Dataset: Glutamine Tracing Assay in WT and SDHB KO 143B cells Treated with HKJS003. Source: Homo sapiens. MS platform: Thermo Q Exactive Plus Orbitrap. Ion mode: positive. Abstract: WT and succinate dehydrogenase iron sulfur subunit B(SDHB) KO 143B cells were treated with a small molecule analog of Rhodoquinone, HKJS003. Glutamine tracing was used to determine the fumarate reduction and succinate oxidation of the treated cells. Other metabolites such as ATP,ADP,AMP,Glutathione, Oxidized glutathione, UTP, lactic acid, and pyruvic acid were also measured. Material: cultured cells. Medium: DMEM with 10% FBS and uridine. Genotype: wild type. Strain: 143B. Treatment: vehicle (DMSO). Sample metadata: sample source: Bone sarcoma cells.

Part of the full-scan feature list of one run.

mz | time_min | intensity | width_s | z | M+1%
205.017 | 5.76 | 4.9e4 | 14 | - | -
119.084 | 5.79 | 2.6e5 | 10 | - | -
172.040 | 5.79 | 2.2e5 | 10 | - | -
130.164 | 5.79 | 1.1e5 | 16 | - | -
132.056 | 5.79 | 1.1e5 | 27 | - | -
105.037 | 5.79 | 9.0e4 | 13 | - | -
214.099 | 5.79 | 6.8e4 | 26 | - | -
211.133 | 5.79 | 5.8e4 | 16 | - | -
303.123 | 5.79 | 5.7e4 | 7 | - | -
101.116 | 5.79 | 5.6e4 | 27 | - | -
377.011 | 5.81 | 8.1e4 | 9 | - | -
168.123 | 5.81 | 6.3e4 | 60 | - | -
189.068 | 5.81 | 6.2e4 | 9 | - | -
185.129 | 5.81 | 6.1e4 | 111 | - | -
201.123 | 5.81 | 5.5e4 | 20 | - | -
100.022 | 5.81 | 4.9e4 | 7 | - | -
688.200 | 5.81 | 4.9e4 | 60 | - | -
132.081 | 5.83 | 2.3e5 | 16 | - | -
140.068 | 5.83 | 1.7e5 | 17 | - | -
235.080 | 5.83 | 1.4e5 | 29 | - | -
114.128 | 5.83 | 1.4e5 | 122 | - | -
105.050 | 5.83 | 1.1e5 | 11 | - | -
134.031 | 5.83 | 1.1e5 | 14 | - | -
83.086 | 5.83 | 9.6e4 | 10 | - | -
223.169 | 5.83 | 9.3e4 | 24 | - | -
191.085 | 5.83 | 6.2e4 | 10 | - | -
135.061 | 5.83 | 5.8e4 | 9 | - | -
167.118 | 5.83 | 5.2e4 | 24 | - | -
252.048 | 5.83 | 4.7e4 | 17 | - | -
171.102 | 5.83 | 4.6e4 | 40 | - | -
150.065 | 5.86 | 2.6e5 | 13 | - | -
130.154 | 5.86 | 9.0e4 | 66 | - | -
206.095 | 5.86 | 7.5e4 | 13 | - | -
180.102 | 5.86 | 5.9e4 | 39 | - | -
420.094 | 5.86 | 5.2e4 | 7 | - | -
227.079 | 5.88 | 3.3e5 | 14 | - | -
118.066 | 5.88 | 2.7e5 | 16 | - | -
126.066 | 5.88 | 1.8e5 | 144 | - | -
243.053 | 5.88 | 1.6e5 | 11 | - | -
211.069 | 5.88 | 1.1e5 | 13 | - | -
258.108 | 5.88 | 8.0e4 | 13 | - | -
170.060 | 5.88 | 7.1e4 | 13 | - | -
134.071 | 5.88 | 6.3e4 | 30 | - | -
118.129 | 5.88 | 5.0e4 | 9 | - | -
130.065 | 5.88 | 4.9e4 | 16 | - | -
300.202 | 5.88 | 4.4e4 | 48 | - | -
178.074 | 5.91 | 3.6e5 | 11 | - | -
248.149 | 5.91 | 2.9e5 | 16 | - | -
159.092 | 5.91 | 2.6e5 | 16 | - | -
144.081 | 5.91 | 2.4e5 | 14 | - | -
189.087 | 5.91 | 1.9e5 | 19 | - | -
130.050 | 5.91 | 1.8e5 | 39 | - | -
234.054 | 5.91 | 1.2e5 | 11 | - | -
198.105 | 5.91 | 9.8e4 | 13 | - | -
253.130 | 5.91 | 7.4e4 | 43 | - | -
195.095 | 5.91 | 7.0e4 | 17 | - | -
115.070 | 5.91 | 6.8e4 | 23 | - | -
213.054 | 5.91 | 6.3e4 | 13 | - | -
269.248 | 5.91 | 6.3e4 | 60 | - | -
159.100 | 5.91 | 5.1e4 | 6 | - | -
240.062 | 5.91 | 3.7e4 | 9 | - | -
117.066 | 5.91 | 3.6e4 | 16 | - | -
174.124 | 5.93 | 7.3e4 | 9 | - | -
254.081 | 5.93 | 6.5e4 | 7 | - | -
265.035 | 5.93 | 6.2e4 | 7 | - | -
172.061 | 5.93 | 5.4e4 | 9 | - | -
186.185 | 5.93 | 5.0e4 | 14 | - | -
171.157 | 5.93 | 4.4e4 | 33 | - | -
101.060 | 5.93 | 4.2e4 | 35 | - | -
275.102 | 5.93 | 3.7e4 | 9 | - | -
108.056 | 5.93 | 3.6e4 | 24 | - | -
144.077 | 5.93 | 3.3e4 | 23 | - | -
234.015 | 5.95 | 7.2e4 | 11 | - | -
263.133 | 5.95 | 5.1e4 | 10 | - | -
234.185 | 5.95 | 4.5e4 | 46 | - | -
761.221 | 5.95 | 4.5e4 | 29 | - | -
156.113 | 5.95 | 4.3e4 | 32 | - | -
286.661 | 5.95 | 4.3e4 | 14 | - | -
135.081 | 5.95 | 3.7e4 | 23 | - | -
96.056 | 5.95 | 3.7e4 | 25 | - | -
158.986 | 5.98 | 1.4e5 | 112 | - | -
149.082 | 5.98 | 5.7e4 | 20 | - | -
289.274 | 5.98 | 4.3e4 | 7 | - | -
131.082 | 5.98 | 4.2e4 | 27 | - | -
123.117 | 5.98 | 4.1e4 | 45 | - | -
89.108 | 5.98 | 3.8e4 | 27 | - | -
137.059 | 5.98 | 3.7e4 | 10 | - | -
253.119 | 6.00 | 8.2e4 | 17 | - | -
167.154 | 6.00 | 5.0e4 | 10 | - | -
181.108 | 6.00 | 4.2e4 | 16 | - | -
93.045 | 6.00 | 3.8e4 | 10 | - | -
104.037 | 6.00 | 3.4e4 | 22 | - | -
163.075 | 6.00 | 3.4e4 | 17 | - | -
121.040 | 6.03 | 1.2e5 | 16 | - | -
105.045 | 6.03 | 9.9e4 | 35 | - | -
227.064 | 6.03 | 6.6e4 | 13 | - | -
222.112 | 6.03 | 5.2e4 | 20 | - | -
165.068 | 6.03 | 5.0e4 | 50 | - | -
405.200 | 6.03 | 4.9e4 | 25 | - | -
192.024 | 6.05 | 1.9e5 | 16 | - | -
160.108 | 6.05 | 4.8e4 | 12 | - | -
144.175 | 6.05 | 3.4e4 | 22 | - | -
203.223 | 6.05 | 3.3e4 | 9 | - | -
271.133 | 6.07 | 5.8e4 | 17 | - | -
111.081 | 6.07 | 3.8e4 | 35 | - | -
170.129 | 6.07 | 3.5e4 | 14 | - | -
180.138 | 6.07 | 3.5e4 | 13 | - | -
155.107 | 6.07 | 3.1e4 | 19 | - | -
155.093 | 6.07 | 2.8e4 | 20 | - | -
119.016 | 6.10 | 4.6e4 | 10 | - | -
125.096 | 6.10 | 3.0e4 | 12 | - | -
87.045 | 6.10 | 3.0e4 | 9 | - | -
245.090 | 6.12 | 1.4e5 | 13 | - | -
282.049 | 6.12 | 9.1e4 | 14 | - | -
228.098 | 6.12 | 8.4e4 | 17 | - | -
237.087 | 6.12 | 5.6e4 | 16 | - | -
184.072 | 6.12 | 4.4e4 | 14 | - | -
149.060 | 6.12 | 4.2e4 | 36 | - | -
113.048 | 6.15 | 3.0e5 | 14 | - | -
138.055 | 6.15 | 2.2e5 | 17 | - | -
178.087 | 6.15 | 1.3e5 | 19 | - | -
130.154 | 6.15 | 1.0e5 | 23 | - | -
107.086 | 6.15 | 4.3e4 | 33 | - | -
393.298 | 6.15 | 3.9e4 | 10 | - | -
192.102 | 6.15 | 3.2e4 | 7 | - | -
267.072 | 6.17 | 1.4e5 | 14 | - | -
322.187 | 6.17 | 5.7e4 | 20 | - | -
178.036 | 6.17 | 4.4e4 | 43 | - | -
82.014 | 6.17 | 3.9e4 | 35 | - | -
314.269 | 6.17 | 3.8e4 | 22 | - | -
169.977 | 6.17 | 2.8e4 | 12 | - | -
144.928 | 6.19 | 2.2e5 | 25 | - | -
150.078 | 6.19 | 1.0e5 | 19 | - | -
149.096 | 6.19 | 4.5e4 | 25 | - | -
108.057 | 6.19 | 4.3e4 | 45 | - | -
234.918 | 6.19 | 4.0e4 | 16 | - | -
225.185 | 6.19 | 3.3e4 | 7 | - | -
196.133 | 6.19 | 3.0e4 | 13 | - | -
157.061 | 6.22 | 8.4e4 | 14 | - | -
166.065 | 6.22 | 7.8e4 | 50 | - | -
212.033 | 6.22 | 7.0e4 | 23 | - | -
168.946 | 6.22 | 5.5e4 | 22 | - | -
78.956 | 6.22 | 5.5e4 | 30 | - | -
120.973 | 6.22 | 5.2e4 | 20 | - | -
167.013 | 6.22 | 4.2e4 | 19 | - | -
536.374 | 6.22 | 3.6e4 | 27 | - | -
708.511 | 6.22 | 3.1e4 | 14 | - | -
275.091 | 6.22 | 2.6e4 | 17 | - | -
170.118 | 6.24 | 1.8e5 | 16 | - | -
141.051 | 6.24 | 7.7e4 | 38 | - | -
122.007 | 6.24 | 6.6e4 | 25 | - | -
180.045 | 6.24 | 4.7e4 | 38 | - | -
237.185 | 6.24 | 4.2e4 | 33 | - | -
141.091 | 6.24 | 4.2e4 | 22 | - | -
183.138 | 6.24 | 3.8e4 | 20 | - | -
658.510 | 6.24 | 3.6e4 | 19 | - | -
140.959 | 6.24 | 3.4e4 | 10 | - | -
182.048 | 6.27 | 1.6e5 | 16 | - | -
186.944 | 6.27 | 6.8e4 | 13 | - | -
188.105 | 6.27 | 5.5e4 | 10 | - | -
188.111 | 6.27 | 4.5e4 | 27 | - | -
336.311 | 6.27 | 3.7e4 | 25 | - | -
100.040 | 6.29 | 4.8e4 | 43 | - | -
160.901 | 6.29 | 3.9e4 | 17 | - | -
143.154 | 6.29 | 3.5e4 | 13 | - | -
204.134 | 6.32 | 3.1e5 | 14 | 1 | 11
198.017 | 6.32 | 6.6e4 | 42 | - | -
194.067 | 6.32 | 4.7e4 | 10 | - | -
166.975 | 6.32 | 3.6e4 | 10 | - | -
212.129 | 6.32 | 3.2e4 | 19 | - | -
120.056 | 6.32 | 3.2e4 | 20 | - | -
137.984 | 6.32 | 3.2e4 | 14 | - | -
194.048 | 6.34 | 1.0e5 | 22 | - | -
208.133 | 6.34 | 5.3e4 | 36 | - | -
124.044 | 6.34 | 4.9e4 | 45 | - | -
163.075 | 6.34 | 3.5e4 | 12 | - | -
388.254 | 6.34 | 3.1e4 | 14 | - | -
536.166 | 6.34 | 3.0e4 | 17 | - | -
148.097 | 6.36 | 3.6e5 | 17 | - | -
187.108 | 6.36 | 2.2e5 | 23 | - | -
220.041 | 6.36 | 7.1e4 | 9 | - | -
192.124 | 6.36 | 6.8e4 | 19 | - | -
380.337 | 6.36 | 3.3e4 | 10 | - | -
225.185 | 6.36 | 3.2e4 | 7 | - | -
221.075 | 6.39 | 1.4e5 | 23 | - | -
288.228 | 6.39 | 7.1e4 | 17 | - | -
216.049 | 6.39 | 6.3e4 | 13 | - | -
220.133 | 6.39 | 4.4e4 | 59 | - | -
162.113 | 6.39 | 4.4e4 | 13 | - | -
177.113 | 6.39 | 4.2e4 | 42 | - | -
289.274 | 6.39 | 3.6e4 | 16 | - | -
134.081 | 6.39 | 3.2e4 | 13 | - | -
211.169 | 6.39 | 3.1e4 | 13 | - | -
150.055 | 6.39 | 3.1e4 | 19 | - | -
127.050 | 6.41 | 2.1e5 | 17 | - | -
193.122 | 6.41 | 6.9e4 | 30 | - | -
267.158 | 6.41 | 5.3e4 | 25 | - | -
319.109 | 6.41 | 4.8e4 | 14 | - | -
74.024 | 6.41 | 3.6e4 | 6 | - | -
163.123 | 6.41 | 3.3e4 | 10 | - | -
202.043 | 6.44 | 1.9e5 | 19 | - | -
225.173 | 6.44 | 1.1e5 | 76 | - | -
130.155 | 6.44 | 8.2e4 | 14 | - | -
257.074 | 6.44 | 6.3e4 | 10 | - | -
174.039 | 6.44 | 5.8e4 | 12 | - | -
258.071 | 6.44 | 5.6e4 | 12 | - | -
475.321 | 6.44 | 5.3e4 | 16 | - | -
125.096 | 6.44 | 4.9e4 | 7 | - | -
137.107 | 6.44 | 4.9e4 | 52 | - | -
165.102 | 6.44 | 4.6e4 | 36 | - | -
163.098 | 6.44 | 4.6e4 | 42 | - | -
158.137 | 6.44 | 3.8e4 | 26 | - | -
129.102 | 6.46 | 3.2e5 | 12 | - | -
194.103 | 6.46 | 8.5e4 | 19 | - | -
180.138 | 6.46 | 5.6e4 | 17 | - | -
260.053 | 6.46 | 4.6e4 | 13 | - | -
336.121 | 6.46 | 4.6e4 | 9 | - | -
181.109 | 6.46 | 4.3e4 | 22 | - | -
175.023 | 6.46 | 4.2e4 | 9 | - | -
237.052 | 6.46 | 3.8e4 | 9 | - | -
150.103 | 6.46 | 3.8e4 | 49 | - | -
164.930 | 6.46 | 3.7e4 | 26 | - | -
192.102 | 6.46 | 3.4e4 | 12 | - | -
118.081 | 6.48 | 2.9e5 | 10 | - | -
222.116 | 6.48 | 1.1e5 | 20 | - | -
72.083 | 6.48 | 9.6e4 | 10 | - | -
204.087 | 6.48 | 8.7e4 | 33 | - | -
118.100 | 6.48 | 7.8e4 | 7 | - | -
257.057 | 6.48 | 7.0e4 | 16 | - | -
227.114 | 6.48 | 6.6e4 | 30 | - | -
160.133 | 6.48 | 6.4e4 | 20 | - | -
186.076 | 6.48 | 5.0e4 | 27 | - | -
120.066 | 6.48 | 3.5e4 | 27 | - | -
222.149 | 6.48 | 3.4e4 | 20 | - | -
84.081 | 6.51 | 2.7e5 | 168 | - | -
222.108 | 6.51 | 2.5e5 | 17 | - | -
245.076 | 6.51 | 1.7e5 | 16 | - | -
158.118 | 6.51 | 1.6e5 | 59 | - | -
140.068 | 6.51 | 1.3e5 | 16 | - | -
374.214 | 6.51 | 1.2e5 | 10 | - | -
257.124 | 6.51 | 1.1e5 | 20 | - | -
214.099 | 6.51 | 8.4e4 | 24 | - | -
198.124 | 6.51 | 7.7e4 | 17 | - | -
314.139 | 6.51 | 7.6e4 | 12 | - | -
396.196 | 6.51 | 7.0e4 | 10 | - | -
117.067 | 6.51 | 5.6e4 | 19 | - | -
115.095 | 6.51 | 5.3e4 | 43 | - | -
156.150 | 6.51 | 5.0e4 | 48 | - | -
203.077 | 6.51 | 4.7e4 | 9 | - | -
97.065 | 6.51 | 4.3e4 | 19 | - | -
97.085 | 6.51 | 4.1e4 | 12 | - | -
126.078 | 6.51 | 3.8e4 | 10 | - | -
173.129 | 6.51 | 3.7e4 | 13 | - | -
760.585 | 6.51 | 3.7e4 | 9 | - | -
240.143 | 6.51 | 3.0e4 | 17 | - | -
320.143 | 6.53 | 1.7e5 | 13 | - | -
301.111 | 6.53 | 1.2e5 | 12 | - | -
217.118 | 6.53 | 9.7e4 | 26 | - | -
196.064 | 6.53 | 9.4e4 | 12 | - | -
291.085 | 6.53 | 9.4e4 | 12 | - | -
238.086 | 6.53 | 7.8e4 | 14 | - | -
373.138 | 6.53 | 6.1e4 | 12 | - | -
227.164 | 6.53 | 5.8e4 | 59 | - | -
261.145 | 6.53 | 5.2e4 | 19 | - | -
89.108 | 6.53 | 5.2e4 | 16 | - | -
356.218 | 6.53 | 5.1e4 | 7 | - | -
158.165 | 6.53 | 4.7e4 | 49 | - | -
314.065 | 6.53 | 4.4e4 | 9 | - | -
198.974 | 6.53 | 4.1e4 | 12 | - | -
100.114 | 6.53 | 3.3e4 | 9 | - | -
288.203 | 6.56 | 3.6e5 | 16 | 1 | 16
298.161 | 6.56 | 2.2e5 | 12 | - | -
105.045 | 6.56 | 1.4e5 | 43 | - | -
256.059 | 6.56 | 1.0e5 | 17 | - | -
260.197 | 6.56 | 9.1e4 | 23 | - | -
313.067 | 6.56 | 8.8e4 | 12 | - | -
418.178 | 6.56 | 8.2e4 | 12 | - | -
341.104 | 6.56 | 6.6e4 | 12 | - | -
206.154 | 6.56 | 6.4e4 | 111 | - | -
212.106 | 6.56 | 5.7e4 | 19 | - | -
166.072 | 6.56 | 5.5e4 | 10 | - | -
154.134 | 6.56 | 5.1e4 | 46 | - | -
293.080 | 6.56 | 4.6e4 | 9 | - | -
280.163 | 6.56 | 4.5e4 | 40 | - | -
102.067 | 6.56 | 4.5e4 | 43 | - | -
170.129 | 6.56 | 3.9e4 | 9 | - | -
149.096 | 6.56 | 3.6e4 | 17 | - | -
124.112 | 6.58 | 5.7e4 | 45 | - | -
188.128 | 6.58 | 5.6e4 | 62 | - | -
163.047 | 6.58 | 4.7e4 | 20 | - | -
135.081 | 6.58 | 4.0e4 | 10 | - | -
223.132 | 6.58 | 3.7e4 | 12 | - | -
159.100 | 6.58 | 3.4e4 | 12 | - | -
284.099 | 6.60 | 1.9e5 | 11 | - | -
118.092 | 6.60 | 1.1e5 | 14 | - | -
263.135 | 6.60 | 7.3e4 | 17 | - | -
270.145 | 6.60 | 5.5e4 | 14 | - | -
140.118 | 6.60 | 4.6e4 | 26 | - | -
167.013 | 6.60 | 4.3e4 | 12 | - | -
139.076 | 6.60 | 3.7e4 | 9 | - | -
152.057 | 6.63 | 1.9e5 | 20 | - | -
74.102 | 6.63 | 6.6e4 | 17 | - | -
201.123 | 6.63 | 4.0e4 | 10 | - | -
322.055 | 6.65 | 1.8e5 | 13 | - | -
71.069 | 6.68 | 2.7e5 | 6 | - | -
333.300 | 6.68 | 5.1e4 | 14 | - | -
97.040 | 6.68 | 4.6e4 | 48 | - | -
131.082 | 6.68 | 3.4e4 | 17 | - | -
156.102 | 6.70 | 3.0e5 | 13 | - | -
213.149 | 6.70 | 8.1e4 | 105 | - | -
151.087 | 6.70 | 7.6e4 | 98 | - | -
161.032 | 6.70 | 6.2e4 | 11 | - | -
145.134 | 6.72 | 8.7e4 | 121 | - | -
200.165 | 6.72 | 6.6e4 | 56 | - | -
116.080 | 6.75 | 2.5e5 | 13 | - | -
166.048 | 6.75 | 1.4e5 | 13 | - | -
152.082 | 6.75 | 1.1e5 | 20 | - | -
155.129 | 6.75 | 1.1e5 | 43 | - | -
333.172 | 6.75 | 9.0e4 | 10 | - | -
199.133 | 6.75 | 8.5e4 | 30 | - | -
91.095 | 6.75 | 6.9e4 | 59 | - | -
163.111 | 6.77 | 3.6e5 | 16 | - | -
143.069 | 6.77 | 1.8e5 | 13 | - | -
163.054 | 6.77 | 1.1e5 | 46 | - | -
437.133 | 6.77 | 9.6e4 | 21 | - | -
251.054 | 6.77 | 9.1e4 | 21 | - | -
124.089 | 6.79 | 2.4e5 | 13 | - | -
73.076 | 6.79 | 2.2e5 | 11 | - | -
144.066 | 6.79 | 2.0e5 | 11 | - | -
146.154 | 6.79 | 1.0e5 | 91 | - | -
220.206 | 6.79 | 1.0e5 | 109 | - | -
261.121 | 6.79 | 8.6e4 | 13 | - | -
160.076 | 6.79 | 8.6e4 | 16 | - | -
137.082 | 6.79 | 8.3e4 | 17 | - | -
203.223 | 6.79 | 7.4e4 | 58 | - | -
174.113 | 6.79 | 7.4e4 | 20 | - | -
161.104 | 6.79 | 7.1e4 | 10 | - | -
167.118 | 6.79 | 5.3e4 | 52 | - | -
327.158 | 6.82 | 1.7e5 | 17 | - | -
363.090 | 6.82 | 1.3e5 | 13 | - | -
132.081 | 6.82 | 9.4e4 | 23 | - | -
75.094 | 6.82 | 8.3e4 | 58 | - | -
132.166 | 6.82 | 8.2e4 | 50 | - | -
137.060 | 6.82 | 7.7e4 | 16 | - | -
220.037 | 6.82 | 6.8e4 | 9 | - | -
103.055 | 6.82 | 6.7e4 | 13 | - | -
434.177 | 6.82 | 6.5e4 | 9 | - | -
193.095 | 6.82 | 6.4e4 | 40 | - | -
445.165 | 6.82 | 5.2e4 | 34 | - | -
97.108 | 6.82 | 4.9e4 | 6 | - | -
116.063 | 6.84 | 2.8e5 | 14 | - | -
116.031 | 6.84 | 1.4e5 | 14 | - | -
160.097 | 6.84 | 1.4e5 | 10 | - | -
122.075 | 6.84 | 1.3e5 | 10 | - | -
131.118 | 6.84 | 9.7e4 | 68 | - | -
160.107 | 6.84 | 8.6e4 | 14 | - | -
220.093 | 6.84 | 6.7e4 | 16 | - | -
168.138 | 6.84 | 6.0e4 | 144 | - | -
155.107 | 6.84 | 5.6e4 | 23 | - | -
237.148 | 6.84 | 5.4e4 | 16 | - | -
204.063 | 6.87 | 3.2e5 | 11 | - | -
121.065 | 6.87 | 1.9e5 | 17 | - | -
191.130 | 6.87 | 1.3e5 | 10 | - | -
223.108 | 6.87 | 1.2e5 | 17 | - | -
131.156 | 6.87 | 9.9e4 | 20 | - | -
206.081 | 6.87 | 8.7e4 | 7 | - | -
227.079 | 6.87 | 8.0e4 | 9 | - | -
194.048 | 6.87 | 7.7e4 | 16 | - | -
113.060 | 6.87 | 7.5e4 | 63 | - | -
221.075 | 6.87 | 7.1e4 | 20 | - | -
115.051 | 6.87 | 7.0e4 | 14 | - | -
213.094 | 6.87 | 6.8e4 | 24 | - | -
122.101 | 6.87 | 6.2e4 | 10 | - | -
163.098 | 6.87 | 4.6e4 | 22 | - | -
211.105 | 6.89 | 3.4e5 | 13 | - | -
183.079 | 6.89 | 2.4e5 | 19 | - | -
242.019 | 6.89 | 1.7e5 | 19 | - | -
74.095 | 6.89 | 1.0e5 | 9 | - | -
252.048 | 6.89 | 9.4e4 | 23 | - | -
286.238 | 6.89 | 8.9e4 | 13 | - | -
121.101 | 6.89 | 8.3e4 | 10 | - | -
133.061 | 6.89 | 7.7e4 | 9 | - | -
213.160 | 6.89 | 6.6e4 | 222 | - | -
241.216 | 6.89 | 6.0e4 | 60 | - | -
251.201 | 6.89 | 5.3e4 | 24 | - | -
225.131 | 6.91 | 1.8e5 | 158 | - | -
164.071 | 6.91 | 1.0e5 | 21 | - | -
109.065 | 6.91 | 6.9e4 | 16 | - | -
429.101 | 6.94 | 1.4e5 | 14 | - | -
186.113 | 6.94 | 7.7e4 | 46 | - | -
137.065 | 6.94 | 7.5e4 | 43 | - | -
216.160 | 6.94 | 5.7e4 | 62 | - | -
154.134 | 6.94 | 5.6e4 | 27 | - | -
198.007 | 6.94 | 4.5e4 | 26 | - | -
183.113 | 6.94 | 4.4e4 | 32 | - | -
146.165 | 6.96 | 2.1e5 | 83 | - | -
150.092 | 6.96 | 1.0e5 | 69 | - | -
165.103 | 6.96 | 4.8e4 | 27 | - | -
306.159 | 6.96 | 4.8e4 | 7 | - | -
220.925 | 6.96 | 3.8e4 | 7 | - | -
